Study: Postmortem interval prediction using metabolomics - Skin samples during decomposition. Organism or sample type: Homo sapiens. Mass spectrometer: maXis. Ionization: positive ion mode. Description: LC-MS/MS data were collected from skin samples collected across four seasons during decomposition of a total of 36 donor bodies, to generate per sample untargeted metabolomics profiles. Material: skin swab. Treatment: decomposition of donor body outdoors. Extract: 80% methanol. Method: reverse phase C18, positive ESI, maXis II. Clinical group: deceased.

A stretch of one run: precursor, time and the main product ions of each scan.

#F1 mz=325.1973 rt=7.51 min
156.8012:9 189.0904:5 218.9335:3 265.2355:6 307.1855:6 308.2910:7 317.2630:10 322.7747:5 323.2933:7 325.1931:100

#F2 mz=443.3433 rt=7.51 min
105.0707:35 107.0789:48 175.1473:40 178.1608:32 189.1501:37 191.1786:33 201.1593:100 205.1905:70 217.1892:60 313.2061:38 313.2566:32 328.2587:36 345.2719:32 358.2503:35 423.3643:84 441.2886:54 441.3139:71 441.3693:60

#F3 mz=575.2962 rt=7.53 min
99.0838:22 189.1144:33 261.0765:34 261.1078:87 263.0014:33 277.2769:24 279.2318:38 280.1895:25 337.1017:100 338.1063:42 365.1327:99 366.1459:49 381.2859:22 541.4730:20 557.4299:23 572.4271:22 573.1940:21 573.4543:21

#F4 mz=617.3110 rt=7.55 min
119.0478:2 167.0663:3 179.0690:8 259.0380:6 269.0673:3 269.1322:9 275.0224:4 277.0509:2 315.0988:18 331.0909:3 333.1010:2 389.0982:2 389.1710:3 515.2546:3 543.2428:3 561.2469:4 615.4325:4 617.3062:100

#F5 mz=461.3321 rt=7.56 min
105.0691:22 107.0914:23 123.1159:21 159.1285:23 171.1177:24 173.0930:37 229.1229:36 233.1111:27 276.2773:22 425.3056:37 425.3456:23 441.3509:23 443.3154:100 443.3582:28 444.3209:32 446.3640:22 459.2952:45 461.3263:57

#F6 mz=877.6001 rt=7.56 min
121.0948:56 191.0673:50 201.1543:76 237.1905:57 340.2876:56 381.2747:49 408.1833:56 409.3087:62 429.3607:55 547.2748:55 561.2960:49 565.2053:100 621.3903:49 631.4572:58 680.6031:49 709.5078:49 874.5084:69 874.5629:52

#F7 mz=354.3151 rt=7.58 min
121.0679:27 149.1020:32 163.0802:17 170.1270:19 219.1700:19 225.0677:11 247.2511:22 255.2387:33 261.2632:26 301.2880:17 306.1052:15 313.2708:19 331.2948:100 332.3167:18 335.2559:34 344.3778:9 352.2120:14 354.3162:63

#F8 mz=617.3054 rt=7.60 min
179.0637:11 259.0350:13 269.0961:4 269.1339:6 315.0949:22 316.1000:8 331.0904:4 333.1107:6 351.1322:3 389.1274:3 389.1595:6 476.3741:3 561.2265:3 563.2661:3 615.2737:3 615.3340:3 615.4417:4 617.3049:100

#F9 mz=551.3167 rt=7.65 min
101.0609:11 117.0888:5 274.1891:7 279.1664:5 293.2022:10 299.0196:6 338.1012:6 364.3460:6 366.1173:5 367.1337:7 439.1949:7 451.1515:5 495.2512:7 536.3943:5 548.3907:9 549.3891:7 549.4304:5 551.3115:100

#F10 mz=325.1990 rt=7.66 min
116.0375:58 157.1259:71 172.1211:84 179.0080:89 181.1555:100 195.1640:70 208.9631:66 209.1820:59 209.2034:45 231.8732:27 280.9706:16 281.2703:57 283.2775:58 309.2655:54 309.2903:41 323.0279:41

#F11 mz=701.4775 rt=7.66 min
189.1248:10 198.1763:9 211.1165:12 273.0434:12 283.1507:10 283.1855:8 303.0550:9 309.1318:11 320.0426:14 331.1128:10 339.3378:13 365.1283:8 411.3112:10 419.2158:9 551.2485:9 569.2914:9 680.5971:11 701.4774:100

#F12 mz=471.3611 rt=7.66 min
123.1121:3 127.1079:3 135.1148:4 156.0928:3 159.1107:3 207.1145:4 257.1950:4 269.2155:3 279.1956:3 287.2135:4 425.3191:4 425.3444:8 435.3132:5 453.3341:20 454.3568:4 455.3607:7 469.3607:6 471.3640:100

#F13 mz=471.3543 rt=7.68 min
139.1503:52 159.0822:50 189.1626:48 201.1461:41 201.1626:48 205.1243:42 237.1536:48 239.1391:55 241.2034:51 245.1512:44 259.1365:59 285.1889:46 316.1898:48 357.2332:53 383.2152:50 426.3206:50 453.3383:100 454.3405:74

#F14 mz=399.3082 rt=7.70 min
95.0881:16 97.0636:16 107.0847:22 109.0942:19 125.0524:65 143.0670:64 145.0759:18 161.0736:17 179.1093:23 191.1587:18 239.2407:40 240.1930:17 267.2556:18 305.2789:21 381.2932:37 383.2184:21 397.2660:27 399.3055:100

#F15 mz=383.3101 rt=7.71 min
158.0654:10 175.1503:6 175.9979:3 176.9867:7 196.9893:7 281.1041:5 281.1596:9 327.1130:15 338.3338:12 339.3173:7 340.1248:4 341.1132:8 341.1875:8 364.3087:5 368.3918:8 381.2617:10 381.3586:6 383.3098:100

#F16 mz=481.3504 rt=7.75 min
121.1011:3 125.0924:2 134.1085:2 157.0020:3 177.1634:4 189.1103:3 191.1408:2 211.1038:3 365.0218:2 399.2582:3 407.3322:2 440.2989:3 466.3788:3 478.3282:2 479.1566:2 479.2574:4 479.3409:3 481.3482:100

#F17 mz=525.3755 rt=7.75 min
95.0461:9 125.0851:9 171.1365:7 211.0696:10 211.0931:12 257.2477:7 267.1231:8 343.2041:10 379.2846:7 383.2842:9 389.3086:8 411.2876:8 487.3690:6 489.3871:8 509.4088:8 523.2866:13 523.3542:34 525.3765:100

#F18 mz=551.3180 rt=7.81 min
104.0685:9 134.1036:8 195.0966:10 235.1312:7 248.0958:8 277.1304:9 291.1300:9 312.2609:8 343.2168:9 353.2315:9 477.2495:10 479.3554:9 495.2562:7 515.3508:7 549.2317:8 549.2756:9 549.3394:7 551.3183:100

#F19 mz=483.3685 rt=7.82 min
112.0672:18 125.0930:14 137.0939:17 155.1089:18 189.1308:27 207.1111:17 217.2040:19 231.2080:19 236.1996:20 250.2479:17 261.0466:19 282.0104:19 445.3067:29 447.3756:14 480.2935:15 481.3023:20 481.3538:60 483.3727:100

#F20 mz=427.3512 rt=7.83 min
95.0499:69 97.0686:59 111.0796:53 135.0977:100 143.0575:58 159.1196:62 162.0981:66 187.1570:65 191.1498:58 202.1637:68 239.1807:77 253.1744:58 285.1201:59 299.2455:72 408.3294:54 409.3280:80 425.2635:92 425.3131:77

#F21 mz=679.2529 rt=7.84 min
149.1378:7 261.1093:6 273.2947:8 283.1710:6 297.2087:7 313.2373:7 337.1041:70 338.1015:9 338.1243:8 365.0990:29 365.1333:100 366.1339:25 465.2911:6 466.3380:7 505.2961:7 659.4418:7 675.9146:8 677.4587:10

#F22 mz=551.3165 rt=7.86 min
160.0159:8 163.1451:8 221.0978:7 249.1608:9 262.2259:8 291.2122:9 295.1676:8 338.0763:11 366.1011:7 377.1796:7 449.2322:12 451.2705:9 477.2292:8 479.3964:8 512.2463:7 547.6169:7 549.3634:27 551.3204:100

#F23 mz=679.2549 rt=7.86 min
117.0860:6 249.1511:6 321.0035:6 321.0734:6 337.0741:16 337.1049:41 338.1050:13 349.1999:7 365.0744:17 365.1327:100 366.1335:28 367.0722:6 367.1342:7 391.1678:6 535.2809:6 535.3707:6 677.4327:11 677.5112:8

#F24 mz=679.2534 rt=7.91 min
86.9110:9 173.1343:10 263.1323:13 275.0502:9 284.2804:11 331.2104:9 337.1063:65 338.1060:17 350.2044:10 365.1382:100 366.1336:28 447.2966:13 499.3673:9 518.3547:10 563.4128:12 661.3652:13 677.3981:11 677.4711:11

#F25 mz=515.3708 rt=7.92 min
97.1016:21 129.8563:22 140.0603:23 175.1476:34 191.1788:37 203.1776:55 241.1567:22 264.1664:21 325.2650:19 395.3272:29 423.3217:30 437.3470:23 438.3395:20 456.3549:38 512.4229:59 513.3483:49 513.4349:73 515.3669:100

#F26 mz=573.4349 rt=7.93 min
95.0895:6 97.0949:7 107.0751:7 149.0593:5 191.1461:5 234.0825:6 247.0856:5 247.1256:5 251.1350:6 321.2433:5 337.1006:14 365.1120:11 365.1355:9 377.2837:6 399.3270:7 455.3439:9 571.3925:5 573.4307:100

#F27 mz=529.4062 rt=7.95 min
173.0962:5 174.1209:4 185.0119:4 190.1643:4 191.1267:4 251.1697:4 264.1402:5 269.0684:4 269.1819:4 313.2600:4 321.2458:5 329.2481:5 368.3395:4 407.2904:4 494.4154:4 526.2867:5 527.3411:6 529.4086:100

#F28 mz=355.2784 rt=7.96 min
121.0708:18 179.9843:24 185.1367:12 209.9502:10 254.2623:20 313.2616:17 329.2666:4 331.2836:20 336.2304:13 355.2806:100

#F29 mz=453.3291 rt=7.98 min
177.1140:25 203.1250:18 205.1923:18 209.1140:18 231.1369:29 251.0325:20 262.1788:26 269.0616:18 280.2229:18 376.3086:20 415.3075:23 427.3697:18 433.3546:21 434.3090:18 434.3438:17 435.3932:26 451.3574:22 453.3315:100

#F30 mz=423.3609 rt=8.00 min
113.1372:21 157.1057:24 159.0994:19 169.0913:30 177.1718:43 189.1368:25 203.1843:25 243.1991:28 245.2240:32 269.2274:40 280.1177:20 283.2496:24 349.1733:21 367.1327:31 405.3073:25 405.3603:51 421.3153:31 423.3628:100
